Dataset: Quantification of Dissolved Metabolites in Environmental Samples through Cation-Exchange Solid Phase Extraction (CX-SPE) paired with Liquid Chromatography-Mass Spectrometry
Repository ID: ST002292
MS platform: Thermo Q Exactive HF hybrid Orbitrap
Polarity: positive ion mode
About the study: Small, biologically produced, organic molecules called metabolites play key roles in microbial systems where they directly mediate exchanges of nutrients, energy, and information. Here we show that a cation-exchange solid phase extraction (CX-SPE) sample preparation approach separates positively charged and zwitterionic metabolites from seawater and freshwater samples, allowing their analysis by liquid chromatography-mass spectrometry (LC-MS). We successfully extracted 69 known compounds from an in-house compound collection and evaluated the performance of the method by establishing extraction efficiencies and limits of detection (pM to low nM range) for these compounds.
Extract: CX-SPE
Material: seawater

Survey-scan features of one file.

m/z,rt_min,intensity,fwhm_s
506.206,7.84,1.8e4,10
148.112,7.84,1.7e4,7
237.076,7.85,2.8e4,59
140.070,7.85,2.0e4,8
166.086,7.85,1.9e4,15
109.102,7.85,1.8e4,16
183.966,7.85,1.7e4,7
170.129,7.85,1.6e4,14
180.109,7.87,1.9e4,24
393.291,7.87,1.9e4,11
105.045,7.89,1.0e5,12
255.044,7.89,2.9e4,9
313.144,7.89,2.2e4,15
137.071,7.89,2.2e4,19
127.062,7.89,2.0e4,8
164.007,7.90,8.1e4,146
153.066,7.90,3.3e4,78
245.079,7.90,3.2e4,63
466.991,7.90,2.7e4,29
136.076,7.90,2.3e4,30
189.074,7.90,2.0e4,14
163.087,7.90,1.9e4,6
397.399,7.90,1.7e4,11
115.051,7.92,3.6e4,29
204.124,7.92,2.3e4,20
235.108,7.92,2.2e4,26
133.072,7.92,2.0e4,7
217.107,7.92,1.7e4,9
166.108,7.93,1.3e5,15
155.054,7.93,7.8e4,11
128.071,7.93,2.5e4,39
345.181,7.93,1.6e4,9
136.022,7.95,5.9e4,12
113.046,7.95,3.0e4,20
91.095,7.95,2.9e4,128
195.113,7.95,2.6e4,23
98.097,7.95,2.5e4,32
144.081,7.95,2.5e4,8
315.301,7.95,2.3e4,8
372.962,7.95,2.2e4,28
422.203,7.95,2.2e4,34
244.118,7.95,2.0e4,13
175.098,7.95,1.9e4,7
103.956,7.95,1.7e4,18
112.062,7.96,3.5e4,21
187.144,7.96,2.3e4,25
84.081,7.96,2.3e4,39
164.107,7.96,2.1e4,4
226.108,7.96,1.9e4,6
297.160,7.96,1.7e4,9
92.071,7.98,2.0e4,10
335.159,7.98,1.9e4,46
193.002,7.99,2.6e4,88
97.992,7.99,1.8e4,18
170.118,7.99,1.8e4,9
295.058,7.99,1.7e4,9
136.021,8.01,5.9e4,4
170.081,8.01,2.3e4,15
114.055,8.01,1.9e4,14
190.050,8.03,9.0e4,30
100.051,8.03,6.8e4,13
93.138,8.03,4.1e4,12
137.046,8.03,3.3e4,16
141.034,8.03,3.3e4,15
199.127,8.03,2.1e4,10
121.076,8.03,2.0e4,26
179.064,8.03,1.9e4,15
196.072,8.03,1.9e4,14
291.070,8.03,1.8e4,8
198.112,8.03,1.6e4,20
251.223,8.04,3.1e4,31
126.055,8.04,2.3e4,18
156.102,8.04,2.0e4,19
102.055,8.04,1.6e4,15
148.112,8.06,2.0e4,22
245.113,8.06,2.0e4,12
139.143,8.07,1.1e5,15
105.045,8.07,8.4e4,6
136.022,8.07,5.6e4,7
138.137,8.07,2.9e4,14
580.190,8.07,2.5e4,18
121.029,8.07,2.4e4,48
67.030,8.07,1.8e4,14
250.941,8.07,1.6e4,8
79.042,8.09,2.5e4,37
150.113,8.09,2.2e4,20
68.050,8.09,2.0e4,22
158.097,8.09,1.8e4,15
314.018,8.10,2.6e4,25
108.081,8.10,1.9e4,21
96.078,8.12,1.8e4,19
143.154,8.13,2.7e4,54
182.081,8.13,2.7e4,50
427.155,8.13,2.2e4,22
269.035,8.13,1.7e4,9
121.040,8.15,2.9e4,18
164.107,8.15,2.0e4,10
157.061,8.17,2.7e4,14
93.034,8.17,2.2e4,51
112.040,8.17,2.2e4,22
452.322,8.17,2.1e4,27
175.108,8.18,1.9e4,17
109.102,8.18,1.9e4,9
412.390,8.20,9.1e4,5
216.124,8.20,2.1e4,14
182.118,8.20,1.9e4,7
140.082,8.21,1.0e5,5
113.108,8.21,1.0e5,4
129.102,8.21,9.8e4,4
102.067,8.21,9.5e4,6
103.087,8.21,8.5e4,4
99.092,8.21,7.3e4,4
151.098,8.21,5.9e4,4
154.098,8.21,5.3e4,6
174.124,8.21,3.2e4,22
199.127,8.21,3.2e4,9
170.093,8.21,3.2e4,15
143.118,8.21,3.2e4,44
202.108,8.21,2.4e4,8
108.056,8.21,2.3e4,37
658.251,8.21,2.3e4,44
120.081,8.21,2.3e4,25
315.301,8.21,2.2e4,14
170.129,8.21,2.2e4,10
155.082,8.21,2.2e4,44
207.124,8.21,2.2e4,10
141.102,8.21,2.1e4,14
188.092,8.21,2.1e4,8
278.903,8.21,2.1e4,12
436.198,8.21,2.0e4,7
178.108,8.23,9.3e4,23
105.045,8.23,8.7e4,11
149.060,8.23,1.8e4,28
78.956,8.24,2.9e4,119
185.069,8.24,2.5e4,14
313.143,8.24,2.4e4,17
222.113,8.24,2.1e4,31
393.291,8.24,2.0e4,6
506.206,8.24,1.9e4,12
113.084,8.24,1.8e4,8
217.089,8.24,1.6e4,6
216.067,8.26,3.0e4,64
312.144,8.26,2.1e4,22
275.104,8.26,2.1e4,26
188.128,8.26,1.7e4,12
407.050,8.28,2.6e4,42
371.092,8.28,2.5e4,36
448.194,8.28,2.3e4,8
220.133,8.28,2.0e4,7
217.107,8.28,1.9e4,7
92.071,8.29,2.1e4,8
135.044,8.29,1.9e4,28
167.082,8.29,1.7e4,7
176.092,8.31,2.4e4,39
318.170,8.31,2.3e4,20
318.301,8.31,2.2e4,7
137.107,8.31,2.1e4,37
245.113,8.31,2.0e4,12
136.022,8.32,5.6e4,7
616.264,8.32,2.4e4,63
153.102,8.32,2.4e4,36
195.113,8.32,2.0e4,23
152.071,8.32,2.0e4,6
140.071,8.32,2.0e4,39
397.398,8.32,1.9e4,17
411.261,8.32,1.8e4,19
329.171,8.32,1.6e4,10
337.983,8.34,6.3e4,8
547.073,8.34,5.5e4,8
124.898,8.34,4.0e4,10
579.278,8.34,3.8e4,127
173.071,8.34,2.2e4,40
194.129,8.34,1.8e4,10
315.301,8.34,1.7e4,11
127.062,8.34,1.7e4,12
497.118,8.35,5.2e4,8
126.896,8.35,3.7e4,10
132.066,8.35,3.4e4,23
399.347,8.35,2.8e4,35
154.086,8.35,2.6e4,22
146.081,8.35,2.6e4,17
140.959,8.35,2.2e4,30
147.077,8.35,2.0e4,11
88.022,8.35,1.9e4,41
76.076,8.35,1.9e4,17
179.118,8.35,1.7e4,8
245.096,8.35,1.6e4,22
100.040,8.35,1.6e4,7
335.986,8.37,6.0e4,8
496.119,8.37,3.2e4,12
140.034,8.37,3.1e4,16
189.020,8.37,2.7e4,35
123.081,8.37,2.5e4,51
98.985,8.37,2.2e4,25
211.867,8.37,1.7e4,11
172.097,8.37,1.7e4,7
105.045,8.38,9.1e4,14
429.199,8.38,3.6e4,22
526.097,8.38,2.8e4,7
722.510,8.38,2.6e4,26
